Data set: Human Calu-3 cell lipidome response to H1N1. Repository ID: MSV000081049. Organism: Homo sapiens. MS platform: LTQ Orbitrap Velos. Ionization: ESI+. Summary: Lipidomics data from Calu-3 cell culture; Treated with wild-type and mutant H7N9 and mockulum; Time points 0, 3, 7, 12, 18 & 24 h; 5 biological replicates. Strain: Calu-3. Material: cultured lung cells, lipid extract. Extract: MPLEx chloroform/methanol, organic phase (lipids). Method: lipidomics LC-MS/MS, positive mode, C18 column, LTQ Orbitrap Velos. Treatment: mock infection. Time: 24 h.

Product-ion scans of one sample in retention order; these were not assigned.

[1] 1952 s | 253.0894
BIG PEAKS, >20% | 192.9738; 194.9987; 210.9579; 217.2033; 235.1835
MID-SIZE PEAKS, 5-20% | 165.1015; 169.0525; 175.0159; 176.9461; 197.0476; 207.1778
SMALL PEAKS, <5% | 123.0810; 151.1679; 179.1699; 183.1956; 225.1771

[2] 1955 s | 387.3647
BIG PEAKS, >20% | 233.2234; 287.2393; 369.2849
MID-SIZE PEAKS, 5-20% | 149.0820; 179.1024; 189.1410; 193.1575; 205.1437; 207.1685; 219.1600; 221.2215; 243.1420; 247.1691; 257.2602; 259.2283; 261.2015; 273.2813; 275.2568; 301.2622; 303.3759; 343.2389; 345.2210

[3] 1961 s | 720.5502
BIG PEAKS, >20% | 184.0732

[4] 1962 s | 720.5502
BIG PEAKS, >20% | 183.9972; 702.6842
MID-SIZE PEAKS, 5-20% | 701.8046
SMALL PEAKS, <5% | 184.9859; 496.4943; 635.1769; 712.1046

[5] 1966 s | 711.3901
BIG PEAKS, >20% | 283.2171; 284.2384; 311.3738; 471.3756; 528.2222; 549.6476; 563.3455; 587.9195; 591.1407; 613.6674; 625.8541; 650.7144; 651.4410; 652.5306; 653.5128; 666.2006; 667.3615; 673.1965; 683.4891; 693.4659; 694.4247; 701.9738

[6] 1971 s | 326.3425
BIG PEAKS, >20% | 326.3421
SMALL PEAKS, <5% | 266.9890

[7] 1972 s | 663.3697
BIG PEAKS, >20% | 495.2647; 551.3274; 605.3154
MID-SIZE PEAKS, 5-20% | 184.0731; 399.1481; 439.2019; 527.3011; 607.3847

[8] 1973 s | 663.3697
BIG PEAKS, >20% | 527.4211; 605.3840; 607.4109
MID-SIZE PEAKS, 5-20% | 215.0871; 265.2626; 365.3871; 434.9119; 469.0506; 495.3946; 531.9824; 545.8699; 551.3365; 576.9926; 591.7397; 597.4561; 602.7797; 620.9151; 627.1669; 631.5905; 636.4778; 644.8504; 645.5197

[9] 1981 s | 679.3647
BIG PEAKS, >20% | 509.2659; 621.2977; 660.8376; 661.6459; 662.4668
MID-SIZE PEAKS, 5-20% | 183.0129; 184.0846; 311.3099; 401.2583; 435.3674; 469.9848; 521.0202; 527.8641; 594.5256; 596.4721; 603.5315; 618.7014; 619.3215; 623.7188; 635.4653; 643.2474; 647.3334

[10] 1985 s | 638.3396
BIG PEAKS, >20% | 526.1830; 582.2454
MID-SIZE PEAKS, 5-20% | 184.0730; 185.0770; 283.2623; 393.0853; 394.0883; 525.1796; 581.2433; 621.3108
SMALL PEAKS, <5% | 147.1166; 337.0238

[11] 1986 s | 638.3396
BIG PEAKS, >20% | 582.3020
MID-SIZE PEAKS, 5-20% | 526.2857; 581.3960; 620.4749
SMALL PEAKS, <5% | 423.0999; 503.9440; 514.5024; 540.7295; 566.4382; 583.1832; 621.4982; 629.0854

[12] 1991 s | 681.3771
BIG PEAKS, >20% | 621.3364
SMALL PEAKS, <5% | 622.5346

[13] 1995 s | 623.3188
BIG PEAKS, >20% | 623.3169
MID-SIZE PEAKS, 5-20% | 434.1572; 435.1593
SMALL PEAKS, <5% | 147.1169; 148.1197; 189.1646; 190.1671; 224.0551; 244.9973; 296.1128; 297.1150; 322.0304; 377.0920; 378.0949; 379.0963; 433.1541; 511.1904; 567.2556

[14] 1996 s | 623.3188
BIG PEAKS, >20% | 567.2842; 623.3264
MID-SIZE PEAKS, 5-20% | 434.1805; 435.1700; 510.2340; 511.2156; 566.3065
SMALL PEAKS, <5% | 215.1657; 241.1500; 242.2046; 271.1769; 272.1705; 273.2334; 280.0733; 335.1412; 336.1503; 337.1750; 433.1154; 455.2221

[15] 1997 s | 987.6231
BIG PEAKS, >20% | 643.2804
MID-SIZE PEAKS, 5-20% | 367.3241; 987.6351
SMALL PEAKS, <5% | 368.8800; 686.3270; 926.7972; 927.6565; 929.9294; 970.3441; 971.5306

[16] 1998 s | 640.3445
BIG PEAKS, >20% | 315.2213; 331.2826; 372.1758; 383.1874; 385.2920; 400.2007; 401.2901; 451.2293; 465.4797; 482.6519; 501.1003; 536.3999; 565.8062; 583.3339; 584.2153; 623.5179
MID-SIZE PEAKS, 5-20% | 497.4540; 500.2271; 530.7188; 543.0760; 546.3020; 558.5997

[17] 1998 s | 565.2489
BIG PEAKS, >20% | 510.1996
MID-SIZE PEAKS, 5-20% | 272.1913; 335.1504; 336.1679; 454.1068; 509.2041
SMALL PEAKS, <5% | 242.1743; 271.1673; 279.1524; 280.0709

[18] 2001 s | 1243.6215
BIG PEAKS, >20% | 621.2996; 622.3571; 623.2698
SMALL PEAKS, <5% | 510.4442; 585.1320; 1057.7087; 1200.1818

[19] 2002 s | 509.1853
BIG PEAKS, >20% | 453.1300
MID-SIZE PEAKS, 5-20% | 223.0003; 279.0556
SMALL PEAKS, <5% | 397.0551

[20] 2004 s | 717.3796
BIG PEAKS, >20% | 217.2597; 479.3529; 491.4698; 494.9787; 498.2312; 512.3561; 661.2991; 697.5183; 699.5415; 702.2000
MID-SIZE PEAKS, 5-20% | 163.0715; 185.8909; 658.1516; 659.3047; 684.1932

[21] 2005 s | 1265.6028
BIG PEAKS, >20% | 643.3270; 644.3461; 645.2653

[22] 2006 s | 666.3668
BIG PEAKS, >20% | 509.1854; 621.3105
MID-SIZE PEAKS, 5-20% | 271.2058; 279.1147; 335.1776; 433.1544; 453.1237; 565.2481
SMALL PEAKS, <5% | 215.1430; 223.0520

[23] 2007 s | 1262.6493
BIG PEAKS, >20% | 951.4321; 952.1973
MID-SIZE PEAKS, 5-20% | 776.1322; 952.8995
SMALL PEAKS, <5% | 598.6216; 1133.1398

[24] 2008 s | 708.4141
BIG PEAKS, >20% | 184.0338; 301.2003; 326.2908; 383.1516; 422.1656; 499.9220; 528.9993; 562.7310; 596.6594; 611.6526; 621.7180; 623.4779; 632.6576; 648.5876; 652.4473; 691.7963

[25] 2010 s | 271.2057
BIG PEAKS, >20% | 159.0187; 215.0769
MID-SIZE PEAKS, 5-20% | 166.1200; 229.0278
SMALL PEAKS, <5% | 163.1298; 185.1765

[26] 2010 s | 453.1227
BIG PEAKS, >20% | 223.0518; 241.0625; 397.0601; 453.1230
MID-SIZE PEAKS, 5-20% | 159.0805; 175.0156; 279.1147; 297.1251
SMALL PEAKS, <5% | 143.0857

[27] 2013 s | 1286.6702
BIG PEAKS, >20% | 441.3888; 866.3542; 914.7914; 1020.2809; 1166.7006; 1213.1699; 1242.2185; 1250.4653; 1265.6708; 1266.6190; 1268.9608
MID-SIZE PEAKS, 5-20% | 260.9738; 817.1957

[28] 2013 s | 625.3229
BIG PEAKS, >20% | 625.3223
MID-SIZE PEAKS, 5-20% | 435.1594; 436.1619; 437.1645
SMALL PEAKS, <5% | 147.1168; 148.1201; 149.1235; 244.9974; 246.0009; 247.0010; 248.0038; 281.1201; 297.1155; 323.0331; 324.0396; 378.0967; 379.0962; 380.0995; 381.1012; 434.1560; 513.1957; 569.2564

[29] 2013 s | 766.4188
BIG PEAKS, >20% | 128.1071; 146.1177; 184.0732
MID-SIZE PEAKS, 5-20% | 453.1025; 668.4753
SMALL PEAKS, <5% | 565.2311

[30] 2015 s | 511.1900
BIG PEAKS, >20% | 454.1601; 455.1197; 511.1931
MID-SIZE PEAKS, 5-20% | 222.9823; 223.9903
SMALL PEAKS, <5% | 224.9956; 280.0762; 281.0591; 399.0887

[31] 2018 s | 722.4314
BIG PEAKS, >20% | 355.0603; 478.2784; 496.4547; 623.3815; 704.5588
MID-SIZE PEAKS, 5-20% | 166.0867; 184.0313; 184.9996; 269.1707; 271.2248; 299.1669; 450.2929; 468.2250; 479.0687; 512.5421; 584.4456; 634.5758; 637.9533; 666.3843; 692.1119; 705.4828; 706.2255

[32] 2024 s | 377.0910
BIG PEAKS, >20% | 321.0083
MID-SIZE PEAKS, 5-20% | 223.0729
SMALL PEAKS, <5% | 163.0305; 244.9679

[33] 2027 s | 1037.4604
BIG PEAKS, >20% | 398.9957; 416.6685; 417.4253; 511.2694; 540.2307; 667.3583; 702.2117; 735.2408; 817.5427; 879.9231; 924.6708; 952.0328; 952.6573; 953.7007; 977.4778; 981.4191; 1000.5067; 1001.7325; 1019.0980; 1019.7292; 1020.4713; 1027.4668

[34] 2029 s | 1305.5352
BIG PEAKS, >20% | 684.2350; 685.2311
MID-SIZE PEAKS, 5-20% | 683.2308
SMALL PEAKS, <5% | 669.1994; 1305.5352

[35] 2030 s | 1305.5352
BIG PEAKS, >20% | 683.3746; 684.3691; 685.2485
SMALL PEAKS, <5% | 669.3022

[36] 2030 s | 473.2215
BIG PEAKS, >20% | 361.1929; 417.2553
MID-SIZE PEAKS, 5-20% | 147.0205; 305.1300; 417.1587; 473.2213
SMALL PEAKS, <5% | 165.0310; 361.0941

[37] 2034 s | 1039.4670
BIG PEAKS, >20% | 621.4840; 622.4479; 623.4808; 643.3282; 877.3932; 919.8359; 923.4335; 952.7297; 954.5627; 983.3739; 1020.8577; 1021.7982; 1030.7306
MID-SIZE PEAKS, 5-20% | 329.3362; 359.2797; 657.1858; 661.5582; 743.5081; 845.7988; 858.7827; 900.9918; 977.5748

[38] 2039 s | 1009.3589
BIG PEAKS, >20% | 897.2739; 952.4330; 953.3385
MID-SIZE PEAKS, 5-20% | 896.2968
SMALL PEAKS, <5% | 951.3662

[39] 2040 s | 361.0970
BIG PEAKS, >20% | 305.1047
MID-SIZE PEAKS, 5-20% | 306.1147
SMALL PEAKS, <5% | 147.0396; 211.0107; 229.0818; 279.2464; 331.1221

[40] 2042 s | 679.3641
BIG PEAKS, >20% | 183.9566; 564.5255; 657.2837; 661.6064; 662.3866
MID-SIZE PEAKS, 5-20% | 209.0679; 285.0500; 291.2781; 315.1413; 324.2091; 345.1838; 361.1946; 471.2682; 528.2128; 534.3709; 555.4041; 582.6649; 619.2214; 660.6536
SMALL PEAKS, <5% | 262.7426; 603.3159; 620.9365

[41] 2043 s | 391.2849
BIG PEAKS, >20% | 148.9824; 167.0135; 279.1115; 373.3402
MID-SIZE PEAKS, 5-20% | 159.1084; 195.0293; 254.0250; 275.1221; 289.1486; 327.9789; 335.2644; 350.2831; 359.1877; 374.9469
SMALL PEAKS, <5% | 113.1182; 182.9167; 221.1017; 349.2757; 355.1888

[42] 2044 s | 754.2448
BIG PEAKS, >20% | 183.9592; 655.5106; 679.5797; 694.6588; 695.5618; 697.4962; 735.4628; 736.4237
MID-SIZE PEAKS, 5-20% | 335.2059; 571.5711; 597.6398; 599.5969; 662.4299; 670.8849; 674.4266; 680.4396; 693.7231; 707.2576; 710.5358; 717.3131; 723.7716; 747.4386

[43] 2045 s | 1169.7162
BIG PEAKS, >20% | 508.7923; 765.7050; 793.7278; 816.4744; 837.5081; 853.7848; 857.4785; 961.2998; 1063.6528; 1077.4855; 1084.5409; 1107.9540; 1109.5819; 1123.6498; 1126.6716; 1130.7307; 1149.1204; 1151.4792; 1164.6254
MID-SIZE PEAKS, 5-20% | 871.1649; 936.7311; 1140.7443

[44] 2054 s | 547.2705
BIG PEAKS, >20% | 237.1445; 311.2818; 339.2576; 528.6894; 529.4177; 530.4400
MID-SIZE PEAKS, 5-20% | 135.0633; 196.9916; 219.2186; 265.2707; 285.2884; 319.3616; 393.4279; 473.4269; 485.4263; 487.2533; 489.1967; 491.4459; 503.1016; 504.3835; 511.3192; 538.6514

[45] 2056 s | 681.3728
BIG PEAKS, >20% | 184.0407; 519.6222; 583.4468; 621.3668; 622.5751; 623.7597; 625.3788; 626.1371; 663.4714; 664.4119
MID-SIZE PEAKS, 5-20% | 324.3543; 381.3123; 492.4652; 501.8384; 518.2134; 559.8134; 567.1388; 607.4067; 637.5590; 645.3405; 647.5334; 661.2803

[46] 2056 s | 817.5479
BIG PEAKS, >20% | 120.9662; 184.0734; 219.1745; 339.2905
MID-SIZE PEAKS, 5-20% | 163.1125; 185.0779; 283.0179; 311.2598; 337.2787; 359.2574; 360.6561; 381.2406; 386.3795; 457.2327; 459.2482; 478.1143; 479.2155; 481.2323; 483.7620; 526.4738; 657.5245
SMALL PEAKS, <5% | 195.0046

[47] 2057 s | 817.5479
BIG PEAKS, >20% | 479.2711; 481.3210; 576.3426; 632.3123; 688.5170
MID-SIZE PEAKS, 5-20% | 219.0976; 457.2762; 459.2650; 460.2413; 461.2458; 507.1867; 799.6702
SMALL PEAKS, <5% | 381.3672; 431.4283; 462.1117; 463.2186; 465.3552; 719.5660; 757.3728; 758.5513; 774.8655

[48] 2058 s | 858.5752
BIG PEAKS, >20% | 184.0670; 771.4979; 799.5747; 840.5228; 858.5836
MID-SIZE PEAKS, 5-20% | 395.1572; 504.2383; 522.2163; 597.4863; 598.5665; 651.5063; 667.3484; 673.6582; 690.4153; 760.7277; 773.5265; 798.4857; 801.5316; 802.4388; 815.0752; 841.4043; 849.9940

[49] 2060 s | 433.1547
BIG PEAKS, >20% | 98.9843; 208.9531; 210.9500; 433.1539
MID-SIZE PEAKS, 5-20% | 244.9972; 320.9185
SMALL PEAKS, <5% | 322.9156; 377.0914

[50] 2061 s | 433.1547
BIG PEAKS, >20% | 320.9318; 322.9172
MID-SIZE PEAKS, 5-20% | 208.9246; 211.0037; 318.9099; 377.1992; 415.3034
SMALL PEAKS, <5% | 322.0446

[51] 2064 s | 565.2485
BIG PEAKS, >20% | 424.3889; 509.2049; 547.4110
MID-SIZE PEAKS, 5-20% | 271.1817; 335.1683; 365.3815; 423.3830; 453.0827; 546.4084; 548.3520
SMALL PEAKS, <5% | 215.1469; 279.1434; 364.2940

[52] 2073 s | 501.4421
BIG PEAKS, >20% | 441.3727; 483.3440; 484.3983
MID-SIZE PEAKS, 5-20% | 163.1836; 263.3257; 332.7649; 347.2665; 369.2240; 391.2700; 416.3164; 423.3911; 443.3563; 445.3230; 447.1855; 457.2124; 465.3934; 466.5258; 471.4129
SMALL PEAKS, <5% | 342.2626; 382.4235; 438.2005; 453.6997

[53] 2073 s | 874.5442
BIG PEAKS, >20% | 184.0732
MID-SIZE PEAKS, 5-20% | 91.0611; 99.0386; 218.2610; 336.0650; 461.9921; 469.3200; 515.8138; 611.9161; 668.2859; 789.4638; 816.4952; 845.2201; 861.7296

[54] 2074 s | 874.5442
BIG PEAKS, >20% | 689.7566; 787.6207; 815.5149; 856.6628
MID-SIZE PEAKS, 5-20% | 544.4673; 590.5447; 599.5367; 698.4429; 745.6566; 754.4618; 755.5111; 765.2349; 776.8304; 789.5873; 814.6101; 816.3524; 857.7076; 866.0558
SMALL PEAKS, <5% | 286.9164; 669.3768; 729.9541; 864.9973

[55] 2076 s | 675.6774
BIG PEAKS, >20% | 183.9973; 186.0064; 392.1699; 448.5109; 467.4176; 524.0601; 527.3123; 534.5201; 557.4397; 587.3045; 589.6611; 590.2679; 593.0842; 614.2060; 615.3789; 616.2856; 617.7035; 619.1822; 633.2794; 643.4913; 657.3821; 658.5665

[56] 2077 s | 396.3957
BIG PEAKS, >20% | 223.1141; 241.0668; 342.2378; 354.2010; 378.3004; 379.0844
MID-SIZE PEAKS, 5-20% | 97.1283; 159.0248; 186.2069; 238.0985; 239.0067; 242.0545; 258.0656; 277.0657; 280.1363; 305.9103; 307.2697; 310.9578; 318.2968; 337.3419; 353.0032; 355.0918

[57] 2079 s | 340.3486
BIG PEAKS, >20% | 305.3020; 323.3251
MID-SIZE PEAKS, 5-20% | 322.3198
SMALL PEAKS, <5% | 270.3354; 303.3375

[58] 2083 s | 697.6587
BIG PEAKS, >20% | 310.9688; 493.3945; 508.4809; 517.4954; 573.4786; 577.6011; 599.6094; 610.4045; 622.2244; 637.3365; 638.5427; 641.4789; 655.4304; 662.6314; 664.8779; 668.3858; 671.4539; 679.2665; 680.5135; 687.8046; 688.7061
MID-SIZE PEAKS, 5-20% | 473.2223

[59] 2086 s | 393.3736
BIG PEAKS, >20% | 109.1002; 375.4009
MID-SIZE PEAKS, 5-20% | 151.1925; 267.1913; 282.3188; 338.0967; 361.3908; 364.2732
SMALL PEAKS, <5% | 224.0160; 262.1984; 320.9484; 376.2701

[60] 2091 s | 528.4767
BIG PEAKS, >20% | 482.9644; 510.3619; 511.3566
MID-SIZE PEAKS, 5-20% | 211.1864; 325.1253; 329.9983; 343.3787; 353.2395; 359.6603; 427.2654; 429.4533; 468.2534; 470.4533; 485.1992; 506.4063; 519.9847
SMALL PEAKS, <5% | 317.1913; 369.2611; 387.9232; 440.3155; 443.4858; 486.1569
